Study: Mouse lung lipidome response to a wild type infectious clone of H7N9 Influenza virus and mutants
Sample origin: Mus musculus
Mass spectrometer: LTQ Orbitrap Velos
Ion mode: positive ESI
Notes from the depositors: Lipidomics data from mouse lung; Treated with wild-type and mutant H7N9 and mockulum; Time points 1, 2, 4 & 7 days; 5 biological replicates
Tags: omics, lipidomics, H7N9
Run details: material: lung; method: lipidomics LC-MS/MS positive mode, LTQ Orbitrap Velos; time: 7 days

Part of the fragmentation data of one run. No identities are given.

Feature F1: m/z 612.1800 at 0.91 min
149.0447|19.9; 151.0420|5.2; 167.0542|4.5; 221.0842|27.5; 222.0857|7.5; 223.0802|8.3; 239.0951|12.9; 241.0920|6.4; 266.9967|5.0; 281.0508|9.5; 282.0499|4.1; 283.0473|6.5; 285.0092|18.9; 286.0084|8.6; 287.0066|19.5; 299.0618|11.0; 300.0621|7.8; 301.0590|10.5; 344.9822|3.7; 346.9795|4.0; 355.0697|60.7; 356.0700|34.4; 357.0674|100.0; 400.9817|5.2; 402.9839|12.5; 417.0339|9.3; 420.9878|4.2; 534.6243|2.9

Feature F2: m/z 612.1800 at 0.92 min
221.0915|5.7; 222.1096|1.3; 223.1039|4.0; 267.0552|2.9; 267.9664|2.2; 268.9504|1.1; 281.0591|5.3; 281.9325|1.6; 283.0441|2.7; 350.2984|1.5; 355.0919|48.0; 356.1060|32.7; 357.0430|100.0; 371.1491|2.4; 372.1291|1.2; 373.1400|6.4; 417.0205|1.2; 427.4066|2.5; 549.4294|2.9; 556.3806|1.1; 567.5592|1.2; 568.4510|1.9; 578.2260|1.2; 579.2120|9.3; 593.3760|1.8; 594.3816|5.3; 595.2217|7.5

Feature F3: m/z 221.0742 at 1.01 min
101.9843|0.8; 118.9836|3.7; 119.9955|2.7; 132.9907|1.1; 133.9745|3.4; 137.0822|7.5; 156.9904|0.8; 157.9749|2.0; 159.0060|2.3; 159.9902|5.3; 161.0221|4.3; 161.0821|4.0; 162.0058|16.9; 175.1487|0.9; 175.9852|19.0; 177.0484|0.9; 178.0002|0.7; 179.0422|0.5; 179.0929|2.5; 179.9785|1.1; 180.0163|6.5; 193.9953|4.5; 221.0731|100.0

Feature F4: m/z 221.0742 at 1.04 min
95.0429|1.8; 106.0927|1.5; 114.0083|1.1; 123.0519|3.3; 136.9391|10.3; 145.0377|1.9; 146.8428|1.2; 149.0430|3.5; 160.0718|3.1; 161.0708|80.8; 162.0034|21.8; 163.1152|7.5; 165.0480|1.8; 167.0518|1.3; 175.8926|38.5; 179.0171|100.0; 179.8785|24.5; 191.2470|2.0; 193.2000|3.3; 203.0764|18.7; 204.1985|2.2

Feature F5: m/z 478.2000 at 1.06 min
153.1652|2.3; 169.0508|2.3; 213.0757|2.4; 221.1005|4.9; 222.9189|8.1; 290.3088|2.7; 297.1590|2.7; 348.2857|3.1; 369.1740|16.1; 370.2619|4.5; 371.1776|26.3; 381.1108|3.1; 397.3791|6.1; 415.2859|8.4; 416.9400|3.1; 418.0519|8.0; 419.0167|4.2; 433.3443|24.1; 434.6957|2.8; 436.7917|14.7; 437.8114|3.5; 445.2730|11.1; 448.7710|2.9; 451.3522|2.0; 456.1865|4.1; 460.4963|27.9; 461.1950|100.0; 462.1151|2.2

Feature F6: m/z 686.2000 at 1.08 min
221.1198|1.6; 221.9978|1.1; 223.0712|2.8; 246.8360|1.1; 261.2323|1.2; 267.9079|1.0; 268.8867|1.6; 294.9979|1.0; 341.0302|8.3; 342.0604|6.4; 342.9929|8.3; 355.0273|12.2; 355.9934|9.0; 357.1589|9.7; 358.4224|1.9; 371.1723|3.4; 386.9393|1.3; 416.0526|2.2; 429.0478|31.0; 430.1048|36.9; 431.0605|100.0; 446.3264|1.5; 447.2275|1.4; 577.1929|2.2; 628.5148|1.3; 653.1563|3.3; 667.6917|1.0; 668.7263|3.8

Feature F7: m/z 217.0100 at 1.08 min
98.9754|8.6; 111.0440|18.0; 111.0807|2.4; 115.9640|12.0; 117.9596|16.3; 121.1036|2.2; 133.1007|2.7; 133.9747|18.9; 147.1196|2.5; 155.0703|52.4; 156.8902|3.2; 157.9750|9.2; 158.0122|15.7; 173.0808|37.6; 175.9851|100.0; 192.9125|3.7; 193.8797|2.7; 193.9953|26.6; 194.8683|4.8; 199.0966|7.5; 208.7529|2.5; 211.8830|3.8; 212.8795|7.8

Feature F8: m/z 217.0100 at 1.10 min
121.1328|1.8; 129.0344|1.3; 154.9488|6.0; 157.1388|2.0; 158.0026|5.0; 173.1489|10.8; 175.9027|100.0; 199.1585|10.4

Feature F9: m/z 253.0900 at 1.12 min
96.0083|5.6; 97.0861|5.2; 109.0938|2.0; 111.1134|3.5; 115.0533|2.1; 133.1284|3.8; 137.0761|2.2; 141.0488|3.1; 151.0518|2.5; 153.1209|3.1; 165.0869|5.6; 168.9349|2.3; 176.9409|2.7; 179.1093|2.9; 182.1189|8.8; 192.2488|2.2; 193.1139|16.3; 194.0289|5.4; 194.9914|13.6; 197.1394|17.1; 207.0796|21.0; 208.8675|22.7; 210.2093|5.9; 211.1663|8.4; 212.1191|9.4; 217.1617|19.3; 235.1826|100.0; 237.8624|4.0

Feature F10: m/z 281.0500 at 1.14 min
99.1086|3.9; 104.9714|11.6; 135.0789|5.7; 137.1611|4.8; 148.9489|3.7; 151.1516|4.3; 164.1329|5.9; 179.1955|10.0; 197.0797|5.1; 202.8974|5.3; 207.2180|12.5; 210.0841|3.8; 219.1986|4.0; 221.1208|12.1; 223.0062|13.2; 225.1046|9.9; 235.1603|15.9; 236.2543|7.4; 237.0932|11.2; 239.0429|4.0; 239.9475|30.1; 245.1339|28.5; 246.0475|9.6; 253.2056|6.9; 262.0821|6.3; 263.1797|100.0; 264.1876|9.3; 265.1024|4.2

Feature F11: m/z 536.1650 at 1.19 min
147.0655|4.9; 149.0449|58.0; 167.0553|11.9; 221.0842|13.7; 223.0633|10.2; 225.0429|4.9; 239.0943|5.9; 281.0512|79.1; 283.0305|1.6; 297.0830|1.3; 299.0618|100.0; 326.9655|6.5; 341.0179|10.9; 344.9762|25.0; 355.0706|2.7; 359.0288|15.6; 399.0013|1.3; 415.0368|45.9; 503.1028|1.9

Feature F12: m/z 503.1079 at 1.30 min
147.1136|5.2; 204.9534|9.1; 221.0623|19.1; 261.1717|5.9; 281.0702|100.0; 316.1988|5.4; 341.2051|7.3; 382.7839|4.5; 400.3849|4.2; 410.3343|4.6; 415.0312|17.5; 416.1985|6.7; 421.4610|4.0; 422.2726|18.1; 440.3416|11.7; 443.8101|8.0; 447.1645|3.6; 457.2167|6.5; 458.2510|11.5; 459.2144|5.0; 460.1394|11.9; 461.8801|11.3; 465.0754|5.9; 468.4377|4.7; 475.9712|5.4; 485.1418|20.4; 486.3480|29.2; 495.3193|5.9

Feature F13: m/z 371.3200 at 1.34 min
111.0057|5.3; 128.9395|31.8; 147.0353|22.7; 195.0134|2.1; 241.1320|29.7; 259.1940|100.0; 260.1458|1.1; 269.2618|1.6; 281.0266|1.5; 282.0309|2.9; 283.0154|6.7; 289.2982|1.2; 290.2751|1.8; 295.0375|1.7; 307.1292|1.1; 312.0381|1.4; 326.0389|6.0; 327.1834|2.3; 328.0609|1.1; 328.9546|10.2; 330.0193|2.5; 330.8184|3.6; 353.1740|7.7; 353.8992|2.3; 355.0854|32.9; 356.0397|1.4; 363.7248|1.5

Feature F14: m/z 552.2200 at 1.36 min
165.1115|1.7; 221.0796|14.3; 222.1655|4.4; 223.1219|14.4; 295.1247|9.3; 296.1112|6.2; 297.1146|6.4; 369.1320|11.0; 370.3431|3.5; 371.2026|19.7; 375.2714|1.5; 394.9558|1.4; 404.2703|1.7; 433.4921|1.6; 436.3595|1.8; 443.1112|1.9; 444.0777|3.5; 445.1589|19.8; 471.3415|1.4; 496.5999|2.5; 506.6776|3.1; 511.0777|2.2; 511.7506|1.5; 519.2141|2.5; 533.6838|4.0; 535.1157|100.0; 535.9472|1.5; 543.2178|1.4

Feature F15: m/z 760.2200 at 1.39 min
180.1776|5.3; 267.0049|10.7; 281.0849|100.0; 282.0743|52.3; 283.0437|30.5; 299.0341|6.1; 300.9572|11.3; 341.0936|20.4; 342.1301|12.7; 355.1653|19.9; 356.0525|4.9; 357.1411|7.1; 370.1312|5.0; 371.0658|8.8; 415.0352|11.4; 429.0831|34.3; 430.0906|18.6; 431.1197|55.5; 445.2069|8.6; 503.2189|14.1; 504.1046|42.2; 505.1336|87.4; 519.2478|8.2; 521.1862|5.8; 575.5122|12.5; 727.2440|6.5; 742.0067|7.5; 742.6069|7.8

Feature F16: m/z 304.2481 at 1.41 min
99.0184|11.0; 128.1038|8.9; 165.1062|8.0; 166.8371|17.8; 172.1509|7.0; 191.1755|7.9; 198.9485|11.2; 205.8824|11.8; 219.2563|6.2; 222.9855|8.6; 232.9693|52.9; 240.1079|11.0; 241.2202|70.7; 243.9913|28.6; 245.0822|35.8; 248.1792|10.1; 259.0227|75.8; 259.9509|97.6; 261.1113|49.3; 262.2619|42.9; 262.9295|46.6; 264.0071|6.8; 267.8483|8.3; 269.0548|32.2; 275.2198|15.7; 286.1964|37.1; 287.1486|100.0; 302.1418|39.4

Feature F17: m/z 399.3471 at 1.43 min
85.1038|1.2; 101.0664|1.2; 111.0508|6.3; 127.1388|2.9; 128.9939|20.3; 199.0316|4.2; 241.1870|1.4; 255.1441|100.0; 259.0811|2.1; 273.1686|31.2; 287.2009|1.2; 299.1217|13.4; 299.9732|1.2; 303.3675|1.8; 336.3283|1.4; 339.2817|2.0; 341.1649|3.2; 343.1184|2.5; 354.2808|2.5; 355.1578|5.4; 355.8663|1.4; 357.1399|3.2; 358.0320|5.8; 358.7838|3.4; 371.3448|1.2; 381.0907|8.6; 381.9026|3.5

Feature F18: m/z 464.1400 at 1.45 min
109.0231|1.9; 114.8816|1.1; 126.9044|2.1; 141.0942|1.2; 177.1099|1.6; 178.1047|1.1; 180.9862|1.9; 201.0272|1.2; 265.1728|1.3; 267.3191|2.1; 299.1485|1.3; 304.2395|1.1; 339.4070|1.3; 343.2300|1.4; 351.2309|1.7; 353.1473|1.2; 367.1085|1.2; 368.2896|1.2; 383.3198|5.4; 401.1637|15.6; 402.0369|2.0; 419.2592|58.0; 420.2418|2.2; 426.1136|1.5; 428.9125|1.3; 446.9657|100.0; 448.0017|1.8; 455.7849|2.5

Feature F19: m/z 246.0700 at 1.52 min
158.0221|7.3; 186.0534|13.6; 201.0166|9.8; 203.0323|100.0

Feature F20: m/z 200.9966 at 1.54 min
100.9569|8.4; 114.1154|1.0; 115.9804|6.7; 118.9438|1.1; 118.9674|16.6; 125.9724|6.6; 128.9633|1.4; 133.9909|7.2; 136.9542|6.3; 139.9879|5.1; 140.9959|6.6; 142.0036|28.6; 154.9650|1.4; 157.0271|48.8; 159.0064|21.5; 159.9701|100.0; 160.0138|16.7; 170.0098|6.9; 173.9934|7.5; 175.0376|5.2; 177.9806|29.5; 185.0330|6.1

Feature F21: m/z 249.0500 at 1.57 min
116.9958|2.2; 142.9910|1.2; 143.0115|2.2; 143.9991|1.7; 145.0068|4.2; 145.0272|3.2; 146.0150|1.0; 159.0225|20.2; 161.0018|8.5; 161.0382|4.7; 163.0174|4.7; 173.0129|7.7; 177.0331|1.9; 187.0181|5.2; 189.0329|3.8; 189.0538|2.4; 203.0121|41.7; 204.0152|1.2; 205.0278|100.0; 206.0297|6.1; 207.0637|7.5

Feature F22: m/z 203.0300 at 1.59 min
119.9954|7.8; 120.9651|3.7; 133.9746|6.4; 142.1590|41.7; 142.9911|3.8; 143.0114|7.0; 143.1623|7.2; 143.9990|17.9; 144.0193|6.3; 157.0269|8.3; 157.9745|3.9; 159.0063|12.9; 159.0224|38.1; 159.0425|16.2; 159.9902|16.0; 161.0017|12.9; 161.0218|10.5; 161.9675|31.0; 162.0057|58.7; 171.0174|11.9; 172.0053|4.5; 175.9886|5.8; 177.0328|4.0; 179.9780|7.9; 180.0163|21.1; 187.0282|5.2; 201.0166|47.1; 203.0323|100.0

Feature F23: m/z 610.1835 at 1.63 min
149.0448|15.9; 167.0555|3.4; 221.0841|26.1; 225.0435|3.0; 239.0948|12.6; 266.9987|4.7; 268.9772|1.4; 281.0511|14.7; 285.0096|30.2; 299.0618|17.5; 326.9634|1.2; 344.9760|4.6; 355.0697|100.0; 373.0811|1.4; 400.9849|11.8; 415.0364|8.6; 418.9948|7.1; 425.3265|2.4; 489.0570|1.6

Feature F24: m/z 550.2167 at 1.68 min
91.0404|2.1; 109.9222|2.0; 147.0644|3.1; 149.0448|45.7; 167.0560|7.4; 189.9531|2.0; 207.0320|5.7; 209.0108|4.5; 221.0840|100.0; 225.0425|60.4; 227.0205|2.1; 239.0946|49.2; 246.9520|1.8; 281.0506|19.5; 285.0069|2.8; 295.1033|20.1; 299.0619|25.6; 354.7544|2.2; 355.0689|6.9; 369.1226|13.1; 388.9745|2.1; 511.7752|2.0; 515.2239|2.3

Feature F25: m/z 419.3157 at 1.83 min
127.1019|70.6; 136.0729|2.2; 148.9636|4.3; 166.9043|3.9; 168.9875|2.0; 191.1954|1.3; 246.1810|1.7; 265.1515|3.2; 275.0580|100.0; 279.2589|1.5; 293.1431|22.1; 293.7775|1.7; 296.0979|1.4; 303.2141|2.0; 307.3344|2.2; 330.9554|1.5; 343.8851|1.6; 353.7483|2.3; 356.0797|7.8; 357.2150|5.4; 359.4456|3.0; 374.3348|7.2; 376.9377|4.0; 378.0771|4.9; 378.8392|10.8; 401.0469|20.4; 401.9318|6.8; 402.8605|2.0

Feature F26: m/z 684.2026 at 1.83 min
104.0844|2.1; 112.9781|1.9; 149.0449|30.6; 167.0551|4.2; 221.0836|36.1; 225.0429|29.2; 233.8876|1.9; 239.0948|16.9; 277.3150|2.0; 281.0504|11.1; 285.0091|22.3; 295.1012|2.2; 299.0618|14.6; 341.0179|65.3; 343.0000|4.6; 355.0696|57.0; 359.0284|100.0; 362.8247|2.0; 372.8685|2.1; 400.9849|9.5; 418.9959|6.1; 429.0891|30.7; 431.0087|1.9; 475.0009|4.0; 543.5775|2.0; 599.0457|2.4; 675.9924|2.1

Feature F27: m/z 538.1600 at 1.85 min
147.0654|6.7; 149.0449|75.9; 150.0434|8.9; 151.0416|26.0; 167.0550|20.5; 216.9372|3.9; 221.0840|18.8; 222.0835|4.0; 223.0645|8.4; 225.0591|5.6; 239.0952|6.5; 281.0513|65.5; 282.0507|25.4; 283.0482|71.8; 299.0616|77.0; 300.0616|38.6; 301.0587|100.0; 326.9633|4.6; 328.9614|7.0; 343.0147|12.8; 344.9754|11.2; 345.9784|6.3; 346.9746|25.4; 359.0278|9.4; 361.0269|17.9; 415.0373|7.4; 416.0372|12.5; 417.0349|71.6

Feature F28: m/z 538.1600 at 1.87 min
280.9802|8.4; 281.9930|3.3; 282.9743|12.8; 504.3267|2.3; 505.0925|31.2; 521.0731|100.0; 521.7664|3.9

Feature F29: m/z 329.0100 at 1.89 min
98.9842|100.0; 173.9570|1.2; 174.9919|20.8; 176.9885|8.8; 185.1003|1.3; 220.2808|1.3; 252.9974|2.6; 285.0324|1.7

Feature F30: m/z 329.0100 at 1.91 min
115.1199|1.8; 174.8939|11.4; 177.0298|6.0; 178.9275|2.0; 189.1829|2.3; 201.1362|2.9; 246.9793|1.4; 250.9794|51.9; 252.9428|100.0; 253.7917|1.3; 256.8699|1.0; 268.0365|1.8; 270.1169|1.2; 271.0606|1.6; 283.2718|5.6; 284.2131|4.0; 285.0992|2.4; 287.8216|2.6; 293.2623|1.4; 311.0505|13.0; 312.2708|2.0
